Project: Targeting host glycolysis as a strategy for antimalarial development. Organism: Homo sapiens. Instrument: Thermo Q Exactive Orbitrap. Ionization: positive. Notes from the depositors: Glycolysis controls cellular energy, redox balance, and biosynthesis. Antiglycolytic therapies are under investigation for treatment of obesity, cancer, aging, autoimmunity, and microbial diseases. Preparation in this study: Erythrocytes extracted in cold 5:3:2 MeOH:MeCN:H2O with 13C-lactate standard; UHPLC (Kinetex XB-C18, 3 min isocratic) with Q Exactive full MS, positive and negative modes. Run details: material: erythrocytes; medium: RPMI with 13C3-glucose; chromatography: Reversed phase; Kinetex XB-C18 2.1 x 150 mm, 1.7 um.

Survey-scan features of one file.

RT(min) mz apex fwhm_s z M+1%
1.15 301.141 1.1e6 12 - -
1.15 69.265 7.8e5 3 - -
1.15 156.042 7.6e5 2 - -
1.15 302.115 7.3e5 3 - -
1.15 184.095 7.1e5 3 - -
1.15 191.040 4.7e5 3 - -
1.15 65.271 4.4e5 3 - -
1.16 239.106 9.4e8 3 1 8
1.16 477.205 1.7e8 3 1 18
1.16 385.175 3.9e7 3 1 15
1.16 162.112 3.1e7 3 1 8
1.16 515.161 2.4e7 3 1 19
1.16 499.187 1.7e7 3 1 20
1.16 715.303 1.1e7 3 1 31
1.16 737.285 7.8e6 3 1 30
1.16 240.104 5.8e6 3 - -
1.16 185.032 4.0e6 3 - -
1.16 753.259 3.9e6 3 1 27
1.16 371.159 3.8e6 3 - -
1.16 76.040 2.9e6 3 - -
1.16 114.067 2.6e6 2 - -
1.16 296.066 2.0e6 4 - -
1.16 530.116 1.4e6 3 - -
1.16 152.038 1.1e6 3 - -
1.16 371.196 1.1e6 3 - -
1.16 99.093 1.1e6 3 - -
1.16 293.026 1.1e6 6 - -
1.16 185.128 1.0e6 3 - -
1.16 88.040 1.0e6 3 - -
1.16 113.964 8.3e5 3 - -
1.16 344.149 7.4e5 3 - -
1.16 155.043 6.6e5 3 - -
1.16 221.095 6.2e5 3 - -
1.16 295.026 5.7e5 3 - -
1.16 99.513 5.6e5 4 - -
1.16 292.017 5.5e5 3 - -
1.16 157.134 5.0e5 3 - -
1.16 237.091 4.7e5 3 - -
1.16 171.017 4.1e5 3 - -
1.16 88.077 3.9e5 3 - -
1.16 141.959 3.6e5 3 - -
1.17 147.076 1.0e8 3 1 5
1.17 130.050 6.8e7 3 1 5
1.17 79.022 4.1e7 3 - -
1.17 90.056 1.3e7 3 1 3
1.17 120.066 1.2e7 3 1 5
1.17 84.045 8.7e6 3 1 4
1.17 133.061 8.4e6 4 - -
1.17 258.110 5.7e6 3 - -
1.17 169.058 4.8e6 3 - -
1.17 176.103 4.7e6 3 - -
1.17 159.077 4.5e6 3 - -
1.17 370.175 3.2e6 4 - -
1.17 102.056 2.9e6 4 - -
1.17 370.164 2.2e6 3 - -
1.17 101.072 2.2e6 3 - -
1.17 242.642 1.8e6 3 - -
1.17 407.157 1.6e6 3 - -
1.17 184.073 1.5e6 3 - -
1.17 83.061 1.5e6 3 - -
1.17 280.092 1.3e6 3 - -
1.17 230.114 1.3e6 4 - -
1.17 87.056 1.1e6 3 - -
1.17 86.061 1.1e6 3 - -
1.17 414.201 1.0e6 3 - -
1.17 531.124 9.8e5 3 - -
1.17 151.048 8.3e5 3 - -
1.17 148.074 7.4e5 3 - -
1.17 533.125 6.8e5 3 - -
1.17 214.059 6.7e5 3 - -
1.17 138.054 6.6e5 3 - -
1.17 113.071 5.3e5 3 - -
1.17 116.035 4.7e5 3 - -
1.17 229.089 4.1e5 4 - -
1.17 152.032 4.0e5 3 - -
1.17 112.062 3.9e5 3 - -
1.18 132.077 3.8e8 3 1 5
1.18 118.087 2.1e8 4 1 6
1.18 206.063 5.6e7 3 - -
1.18 203.053 5.0e7 3 - -
1.18 156.042 3.0e7 3 1 6
1.18 140.068 2.2e7 3 1 6
1.18 222.037 1.9e7 3 - -
1.18 219.027 1.7e7 3 - -
1.18 129.066 1.4e7 3 - -
1.18 146.118 1.4e7 3 1 8
1.18 131.118 8.4e6 6 1 8
1.18 74.061 7.1e6 3 1 5
1.18 170.033 4.6e6 3 - -
1.18 133.074 4.1e6 3 - -
1.18 149.023 3.2e6 3 - -
1.18 389.136 2.9e6 3 - -
1.18 160.097 2.5e6 3 - -
1.18 441.151 2.4e6 2 - -
1.18 154.059 2.2e6 3 - -
1.18 113.108 1.5e6 3 - -
1.18 136.048 1.5e6 3 - -
1.18 126.022 1.4e6 4 - -
1.18 279.159 1.3e6 3 - -
1.18 104.071 1.0e6 5 - -
1.18 85.029 9.0e5 3 - -
1.18 114.055 6.7e5 3 - -
1.18 191.103 6.6e5 3 - -
1.18 472.081 5.3e5 3 - -
1.18 163.978 4.6e5 4 - -
1.18 166.053 4.2e5 3 - -
1.18 115.076 4.0e5 3 - -
1.19 138.055 4.1e6 2 - -
1.19 244.079 1.8e6 3 - -
1.20 79.022 3.2e9 2 - -
1.20 116.071 7.3e7 3 1 5
1.20 70.066 5.1e6 3 - -
1.20 214.141 2.8e6 3 - -
1.20 260.053 1.8e6 3 - -
1.20 172.133 1.5e6 3 - -
1.20 176.128 8.5e5 2 - -
1.21 132.102 3.8e8 2 1 7
1.21 101.004 1.7e8 5 1 2
1.21 86.097 1.1e8 2 1 6
1.21 204.123 6.2e7 2 1 9
1.21 123.056 5.4e7 2 1 6
1.21 182.081 4.5e7 2 1 10
1.21 150.058 3.6e7 2 1 6
1.21 160.133 2.2e7 3 1 8
1.21 144.102 2.1e7 2 1 9
1.21 241.155 2.0e7 2 1 13
1.21 72.082 2.0e7 2 - -
1.21 116.977 1.8e7 5 - -
1.21 136.076 1.7e7 2 - -
1.21 192.160 1.6e7 2 1 10
1.21 230.096 1.4e7 2 1 11
1.21 218.139 1.4e7 2 - -
1.21 179.017 1.3e7 5 - -
1.21 229.155 1.1e7 2 - -
1.21 165.055 1.0e7 2 - -
1.21 133.032 8.1e6 2 - -
1.21 210.116 8.1e6 2 - -
1.21 123.044 7.4e6 2 - -
1.21 375.224 6.3e6 2 - -
1.21 134.027 5.8e6 2 - -
1.21 779.336 4.4e6 2 - -
1.21 857.270 4.3e6 2 - -
1.21 203.139 3.7e6 3 - -
1.21 147.044 3.5e6 2 - -
1.21 246.091 3.1e6 2 - -
1.21 104.053 3.1e6 2 - -
1.21 507.354 2.9e6 2 - -
1.21 262.128 2.8e6 3 - -
1.21 186.112 2.7e6 2 - -
1.21 249.243 2.6e6 2 - -
1.21 119.050 2.6e6 2 - -
1.21 153.139 2.5e6 2 - -
1.21 205.119 2.4e6 2 - -
1.21 186.106 2.3e6 2 - -
1.21 249.494 2.2e6 2 - -
1.21 174.149 2.1e6 3 - -
1.21 215.139 2.1e6 2 - -
1.21 188.128 2.0e6 2 - -
1.21 268.052 2.0e6 2 - -
1.21 714.392 2.0e6 4 - -
1.21 779.973 2.0e6 2 - -
1.21 468.195 1.9e6 2 - -
1.21 118.976 1.6e6 3 - -
1.21 779.243 1.6e6 3 - -
1.21 399.661 1.4e6 2 - -
1.21 319.505 1.4e6 2 - -
1.21 181.013 1.3e6 4 - -
1.21 219.134 1.3e6 2 - -
1.21 157.028 1.3e6 4 - -
1.21 102.003 1.2e6 6 - -
1.21 142.030 1.2e6 2 - -
1.21 399.374 1.2e6 2 - -
1.21 118.973 1.0e6 5 - -
1.21 189.123 9.0e5 4 - -
1.21 845.154 8.5e5 3 - -
1.21 225.010 7.6e5 11 - -
1.21 371.179 4.7e5 4 - -
1.22 81.018 1.9e8 4 - -
1.22 166.086 1.9e7 4 1 9
1.22 120.081 1.7e7 4 1 11
1.22 414.215 1.4e7 8 - -
1.22 779.519 8.4e6 2 - -
1.22 857.470 6.9e6 2 - -
1.22 714.643 6.7e6 3 - -
1.22 714.726 6.5e6 2 - -
1.22 714.559 6.4e6 2 3 73
1.22 779.610 6.1e6 3 - -
1.22 779.428 5.8e6 2 - -
1.22 779.700 5.1e6 3 - -
1.22 779.791 5.1e6 4 - -
1.22 857.571 4.6e6 3 - -
1.22 857.369 4.4e6 3 - -
1.22 714.475 3.9e6 3 3 181
1.22 300.278 3.9e6 4 2 42
1.22 779.882 3.4e6 2 - -
1.22 714.975 3.1e6 2 - -
1.22 659.825 2.5e6 4 - -
1.22 857.170 2.1e6 3 2 149
1.22 857.769 1.9e6 2 - -
1.22 715.059 1.9e6 2 - -
1.22 659.747 1.7e6 2 - -
1.22 444.812 1.6e6 2 - -
1.22 659.979 1.5e6 2 - -
1.22 857.869 1.5e6 3 - -
1.22 445.012 1.4e6 2 - -
1.22 416.212 1.1e6 7 - -
1.22 444.611 1.1e6 3 - -
1.22 600.990 1.0e6 4 - -
1.22 399.805 9.1e5 4 - -
1.22 660.054 8.5e5 2 - -
1.22 439.815 7.8e5 4 - -
1.22 314.155 6.8e5 3 - -
1.22 601.157 6.8e5 4 - -
1.22 857.970 5.7e5 4 - -
1.24 465.936 1.5e6 2 3 53
1.24 659.592 8.5e5 3 - -
1.25 439.213 4.5e6 4 - -
1.25 314.011 1.2e6 6 - -
1.25 411.385 7.5e5 4 - -
1.25 261.110 5.6e5 8 - -
1.25 342.989 4.3e5 4 - -
1.26 376.259 9.7e6 9 1 21
1.26 366.179 7.9e6 4 3 41
1.26 366.346 7.6e6 4 - -
1.26 366.012 6.3e6 4 2 52
1.26 415.219 3.6e6 8 - -
1.26 789.467 2.9e6 5 1 47
1.26 439.414 2.7e6 5 - -
1.26 439.012 2.5e6 4 - -
1.26 439.614 2.2e6 4 - -
1.26 138.018 1.3e6 12 - -
1.26 285.100 1.3e6 5 - -
1.26 366.680 1.1e6 4 - -
1.26 83.017 9.7e5 27 - -
1.26 168.020 8.5e5 9 - -
1.26 213.142 7.7e5 4 - -
1.26 154.993 7.3e5 6 - -
1.26 370.031 7.2e5 4 - -
1.26 137.503 6.6e5 8 - -
1.26 149.526 6.0e5 7 - -
1.26 157.045 4.6e5 17 - -
1.26 295.026 4.1e5 6 - -
1.27 79.022 4.2e9 4 - -
1.27 188.071 9.8e6 8 1 12
1.27 205.097 5.3e6 9 1 12
1.27 398.241 5.2e6 8 1 28
1.27 146.986 2.2e6 4 - -
1.27 773.493 1.9e6 6 1 52
1.27 146.060 7.6e5 6 - -
1.27 241.110 4.8e5 6 - -
1.27 269.126 4.3e5 2 - -
1.28 81.020 1.4e6 8 - -
1.28 474.123 3.8e5 5 - -
1.29 315.006 7.9e5 5 - -
1.30 157.035 2.3e8 20 1 5
1.30 393.020 4.0e6 6 - -
1.30 158.035 3.7e6 19 - -
1.30 269.968 1.8e6 7 - -
1.30 271.974 1.6e6 7 - -
1.30 193.961 1.3e6 6 - -
1.30 191.954 1.2e6 7 - -
1.30 188.026 1.1e6 4 - -
1.30 189.531 1.1e6 6 - -
1.30 240.556 7.9e5 4 - -
1.30 386.159 7.7e5 6 - -
1.30 299.978 5.0e5 4 - -
1.30 192.962 4.3e5 6 - -
1.30 74.097 4.1e5 6 - -
1.31 79.022 4.4e9 5 1 2
1.31 148.060 3.8e7 7 1 7
1.31 80.021 3.6e7 19 - -
1.31 393.286 4.3e6 7 1 21
1.31 390.010 3.6e6 6 1 14
1.31 81.015 1.5e6 17 - -
1.31 129.013 1.2e6 9 - -
1.31 523.313 9.3e5 6 - -
1.31 311.996 6.9e5 6 - -
1.31 395.015 6.4e5 3 - -
1.31 138.998 5.1e5 8 - -
1.31 246.614 5.0e5 4 - -
1.31 194.962 4.2e5 4 - -
1.31 212.955 4.0e5 12 - -
1.31 146.509 3.9e5 9 - -
1.32 247.144 4.5e6 7 1 16
1.32 138.000 3.4e6 14 - -
1.32 145.986 2.7e6 12 - -
1.32 144.489 2.3e6 11 - -
1.32 65.994 1.4e6 28 - -
1.32 185.993 1.2e6 14 - -
1.32 145.487 1.1e6 8 - -
1.32 78.014 1.1e6 16 - -
1.32 126.494 1.0e6 11 - -
1.32 112.051 9.0e5 6 - -
1.32 509.297 7.8e5 3 - -
1.32 130.159 4.7e5 3 - -
1.33 137.002 2.1e7 14 - -
1.33 88.040 6.5e6 6 - -
1.33 116.035 4.1e6 6 - -
1.33 146.986 3.9e6 8 - -
1.33 473.120 2.5e6 7 - -
1.33 137.504 1.4e6 6 - -
1.33 97.995 1.1e6 13 - -
1.33 164.967 1.0e6 6 - -
1.33 252.108 8.1e5 6 - -
1.33 146.487 7.2e5 8 - -
1.33 421.317 6.6e5 3 - -
1.33 176.510 3.9e5 5 - -
1.34 134.045 4.7e7 6 1 5
1.34 145.988 6.7e6 13 - -
1.34 176.009 3.9e6 14 - -
1.34 157.515 2.9e6 9 - -
1.34 74.025 2.3e6 5 - -
1.34 215.958 1.0e6 13 - -
1.34 176.975 9.2e5 10 - -
1.34 140.010 7.9e5 7 - -
1.34 431.073 6.3e5 4 - -
1.34 297.963 6.2e5 4 - -
1.34 127.979 5.7e5 4 - -
1.34 219.973 5.2e5 4 - -
1.34 191.066 4.2e5 7 - -
1.35 120.048 2.5e6 14 - -
1.35 166.501 2.5e6 10 - -
1.35 167.499 1.1e6 12 - -
1.35 154.487 1.1e6 12 - -
1.35 147.984 6.2e5 7 - -
1.35 285.983 4.0e5 8 - -
1.36 154.993 1.7e6 12 - -
1.36 165.501 1.5e6 7 - -
1.36 212.059 6.2e5 4 - -
1.36 161.027 5.8e5 11 - -
1.36 186.943 5.8e5 9 - -
1.37 79.022 4.0e9 2 - -
1.37 144.988 2.7e7 11 - -
1.37 150.951 6.3e6 6 - -
1.37 167.487 5.8e6 13 - -
1.37 146.007 4.5e6 14 - -
1.37 209.964 3.4e6 11 - -
1.37 213.963 2.2e6 13 - -
1.37 427.095 2.0e6 5 1 11
1.37 184.995 1.9e6 14 - -
1.37 143.990 1.8e6 11 - -
1.37 228.965 1.6e6 12 - -
1.37 145.490 1.4e6 11 - -
1.37 342.984 1.2e6 6 - -
1.37 168.485 9.2e5 7 - -
1.37 159.040 8.5e5 19 - -
1.37 147.005 7.8e5 6 - -
1.37 148.992 7.5e5 5 - -
1.37 137.476 7.3e5 6 - -
1.37 230.960 7.1e5 7 - -
1.37 134.956 6.9e5 11 - -
1.37 134.920 5.7e5 10 - -
1.37 246.931 5.5e5 9 - -
1.37 210.954 5.1e5 5 - -
1.37 197.947 4.7e5 4 - -
1.37 265.978 4.5e5 5 - -
1.37 153.495 4.2e5 4 - -
1.37 182.945 4.1e5 6 - -
1.38 287.978 5.4e6 11 1 6
1.38 160.497 3.2e6 7 - -
1.38 191.978 1.4e6 11 - -
1.38 259.983 1.2e6 8 - -
1.38 177.007 8.7e5 12 - -
1.38 176.510 5.2e5 3 - -
1.38 161.495 4.9e5 5 - -
1.38 129.490 4.7e5 6 - -
1.38 182.977 4.4e5 7 - -
1.38 328.019 3.8e5 3 - -
1.38 178.971 3.7e5 7 - -
1.39 81.018 2.0e8 11 - -
1.39 105.981 8.9e5 6 - -
1.39 146.490 6.0e5 4 - -
1.39 204.000 4.8e5 4 - -
1.39 274.103 4.7e5 4 - -
1.39 127.513 4.7e5 11 - -
1.39 167.988 4.5e5 3 - -
1.39 181.970 3.9e5 9 - -
1.39 226.030 3.8e5 6 - -
1.40 155.991 1.0e6 9 - -
1.40 317.115 6.1e5 3 - -
1.40 319.001 5.9e5 8 - -
1.41 79.022 3.6e9 4 - -
1.41 240.987 4.6e6 9 1 5
1.41 166.489 4.4e5 9 - -
1.42 256.960 1.0e7 17 1 5
1.42 273.963 8.7e6 12 - -
1.42 150.951 5.7e6 6 1 3
1.42 162.974 1.6e6 22 - -
1.42 88.077 1.6e6 5 - -
1.42 275.958 1.4e6 16 - -
1.42 260.956 1.3e6 22 - -
1.42 87.092 1.2e6 9 - -
1.42 168.962 1.2e6 9 - -
1.42 76.040 1.2e6 2 - -
1.42 157.029 1.2e6 20 - -
1.42 167.954 1.2e6 11 - -
1.42 255.963 8.7e5 9 - -
1.42 101.072 7.3e5 13 - -
1.42 118.508 6.9e5 9 - -
1.42 117.103 6.8e5 4 - -
